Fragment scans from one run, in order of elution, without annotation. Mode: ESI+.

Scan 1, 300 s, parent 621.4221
strong (>30%): 621.413 619.407
medium (5-30%): 129.986 522.913 489.925 324.288 441.157 176.888 562.745 304.155 314.213 184.070 383.086 394.728 225.143 386.190 538.433 203.086 261.997 314.855 191.012 326.834

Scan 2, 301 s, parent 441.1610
strong (>30%): 392.127 128.954 394.127 316.072 396.351 241.082 108.086 198.921 199.148 237.999 332.093 347.105 212.020 107.082 147.077 321.098 375.142 286.183 400.141 354.097 253.080 303.878

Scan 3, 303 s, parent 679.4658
strong (>30%): 679.458
medium (5-30%): 207.148 439.774 394.981 591.305 265.063 291.094 196.107 265.871 328.841 472.271 668.126 517.158 517.746 494.801 677.444 620.963 336.128 505.273 497.310 505.340 650.591

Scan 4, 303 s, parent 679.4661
strong (>30%): 679.459
medium (5-30%): 295.850 605.953 324.972 389.894 462.859 526.172 268.868 585.641 629.349 361.850 388.854 595.212 214.919 598.825 353.037 465.067 584.698 603.412 155.071 346.983 441.119

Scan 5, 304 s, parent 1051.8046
strong (>30%): 537.394 538.396
medium (5-30%): 812.236 537.094 107.966 598.733 606.776 821.229 903.747 773.236 538.493 879.942 136.079 607.978 732.822 742.385 115.101 861.553 673.662 129.047 538.448 540.458

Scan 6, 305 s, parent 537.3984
strong (>30%): 537.392
medium (5-30%): 105.073 101.945 281.900 347.921 410.349 376.203 395.471 195.024 350.875 387.152 194.991 397.092 446.255 236.962 251.032 339.010 437.236 457.092 209.043 259.147 423.802

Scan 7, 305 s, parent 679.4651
strong (>30%): 679.457
weak (<5%): 412.310 675.224 316.875 499.056 642.428 438.056 435.905 261.221 389.262 642.978 491.287 559.529 462.859 553.824 124.087 589.327 150.090 671.701 677.244 670.979 323.367

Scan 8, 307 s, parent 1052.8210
strong (>30%): 537.392 538.401
medium (5-30%): 511.975 329.653 403.383 993.385 136.069 832.670 727.546 844.601 129.053 496.821 770.134 665.956 518.729 540.379 539.406 607.708 261.742 558.856 320.218 430.925

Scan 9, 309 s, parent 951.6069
strong (>30%): 437.189 438.195 537.393 439.201
medium (5-30%): 527.251 304.128 303.124 350.962 324.779 595.835 437.307 659.721 275.032 636.244 154.089 698.867 710.745 539.376 541.773 675.928 303.094 752.747

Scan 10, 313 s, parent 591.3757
strong (>30%): 545.354 119.087 437.184 334.900 93.072 365.133 432.418
medium (5-30%): 124.991 454.798 546.360 149.851 180.887 550.401 135.089 420.797 230.989 479.161 315.888 331.155 324.109 432.273 477.481

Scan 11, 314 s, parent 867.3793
strong (>30%): 453.167 454.169
medium (5-30%): 456.170 455.168 383.460 122.851
weak (<5%): 453.233 305.003 362.995 577.731 585.121 455.558 563.099 328.920 453.088 418.961 668.121 680.800 603.212 119.081 437.191 475.903

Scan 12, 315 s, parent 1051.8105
strong (>30%): 537.391 538.398
medium (5-30%): 581.891 539.406 537.017 851.117 229.274 907.551 464.360 567.245 437.189 762.741 391.138 516.833 579.939 822.651 132.988 260.277 540.394 370.224 529.195 533.949

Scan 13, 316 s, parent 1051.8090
strong (>30%): 537.395 538.399
medium (5-30%): 539.392 601.659 503.017 713.581 471.753 669.691 670.629 143.012 539.478 781.733 865.361 468.081 440.347 537.026 436.055 183.105 213.853 370.209 348.657 805.303

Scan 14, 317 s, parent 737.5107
strong (>30%): 737.505
medium (5-30%): 409.293 351.096 437.204 637.092 392.974 538.417 560.788 324.177 403.180 638.027 609.933 699.698 592.375 184.984 390.131 692.994 734.449 295.252 426.877 528.202 517.163

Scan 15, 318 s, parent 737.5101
strong (>30%): 737.499
medium (5-30%): 491.799 437.194 505.783 283.021 194.946 332.050 253.856 337.099 379.154 629.019 335.056 626.600 630.882 457.875 538.382 349.181 397.108 572.823 734.240 477.254 325.152

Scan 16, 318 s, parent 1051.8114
strong (>30%): 537.393 538.395
medium (5-30%): 539.397 129.056 443.958 537.451 323.818 381.467 462.829 771.742 540.399 543.131 98.987 410.139 343.068 669.804 537.163 505.868 584.125 810.830 799.731 203.066

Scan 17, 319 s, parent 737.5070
strong (>30%): 737.503
medium (5-30%): 288.140 391.905 551.124 402.077 476.038 553.398
weak (<5%): 502.405 392.193 623.828 154.091 537.385 646.015 253.004 604.410 730.314 735.557 527.799 451.091 664.560 410.917 442.856

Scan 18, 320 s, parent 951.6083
strong (>30%): 437.190 538.394 438.193 537.388
medium (5-30%): 437.099 467.719 191.070 161.807 236.169 447.501 769.963 385.181 437.736 323.349 707.538 713.639 741.799 410.958 934.252 399.805 440.668 734.683

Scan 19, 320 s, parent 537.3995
strong (>30%): 537.394
medium (5-30%): 211.120 211.957 250.925 477.472 136.113 268.170 471.861 210.089 206.066 216.167 195.077 215.057 307.901 317.893 311.147 132.080 394.878 107.966 256.163 398.295 370.220

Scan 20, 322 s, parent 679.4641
strong (>30%): 566.343 414.836 437.189 443.442 438.193 439.219 452.304 675.709 443.802 544.941 288.982 422.250 483.986 268.154 268.930 491.741 508.508 263.084 528.960 394.110 401.275 326.261

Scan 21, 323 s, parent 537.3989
strong (>30%): 537.395
medium (5-30%): 185.011 342.883 367.921 391.121 385.190 122.097 198.004 203.957 236.145 359.257 409.454 442.491 348.787 489.748 65.071 221.093 187.036 287.907 337.896 487.373 497.141

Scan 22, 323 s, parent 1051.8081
strong (>30%): 537.393 538.398 539.391
medium (5-30%): 540.392 132.990 353.718 166.910 275.811 445.670 196.832 445.448 538.479 488.705 471.510 129.051 493.836 522.021 819.569 427.955 665.144 369.198 448.768

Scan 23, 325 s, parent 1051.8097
strong (>30%): 537.392 538.401
medium (5-30%): 539.391 843.787 437.185 374.915
weak (<5%): 458.246 515.209 255.769 336.059 803.615 809.992 877.924 551.891 658.663 338.058 369.217 924.108 281.056 425.287 243.940 406.170

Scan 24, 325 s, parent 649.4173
strong (>30%): 649.416 177.047 307.217 437.176 603.410
medium (5-30%): 274.890 288.918 273.118 400.080 607.311 627.518 158.959 402.868 561.438 361.184 391.204 430.029 324.736 438.190 545.351 437.228 466.781

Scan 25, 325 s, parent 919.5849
strong (>30%): 789.993 405.160 565.958 281.199 537.395 221.944 446.070 855.657 52.986 915.657 406.285 453.979 241.070 414.913 438.186 539.400 702.011
medium (5-30%): 366.396 545.948 774.909 469.947 500.881

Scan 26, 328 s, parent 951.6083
strong (>30%): 437.191 438.194
medium (5-30%): 537.388 538.399 539.377
weak (<5%): 116.938 285.228 439.192 715.091 318.944 543.859 313.324 304.120 242.227 450.748 256.294 363.062 394.277 394.968 438.277 449.827 616.359

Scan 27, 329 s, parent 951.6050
strong (>30%): 437.190 537.395 438.195 538.394
medium (5-30%): 436.178 301.720 210.129 275.095 345.924 237.027 704.033 600.981 301.108 540.384 292.958 439.198 263.123 420.193 435.171 437.291 326.125 438.294

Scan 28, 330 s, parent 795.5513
strong (>30%): 795.540
medium (5-30%): 668.116 606.919 537.404 627.104 133.066 425.903 456.297 643.155 286.858 502.941 565.743 584.039 151.954 425.842 376.215 494.142 567.117 644.746 464.188 657.800 385.173

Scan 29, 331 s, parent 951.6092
strong (>30%): 437.194 537.386 538.388 435.178 539.402 522.380 361.846 436.171 438.198
medium (5-30%): 273.710 410.832 439.184 377.447 405.132 346.019 450.757 532.094 83.082 427.115 538.436 770.742 329.083

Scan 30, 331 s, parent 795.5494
strong (>30%): 795.538
medium (5-30%): 476.872 714.607 334.186 538.386 286.214 501.223 370.859 598.937 207.896 352.256 448.912 612.309 618.892 247.087 586.865 593.140 353.123 542.806 309.002 537.393 218.968

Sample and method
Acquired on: maXis
Run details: dose: 10 µM; extract: methanol; run type: standard
Study: NIH Pharmacologically Active Library
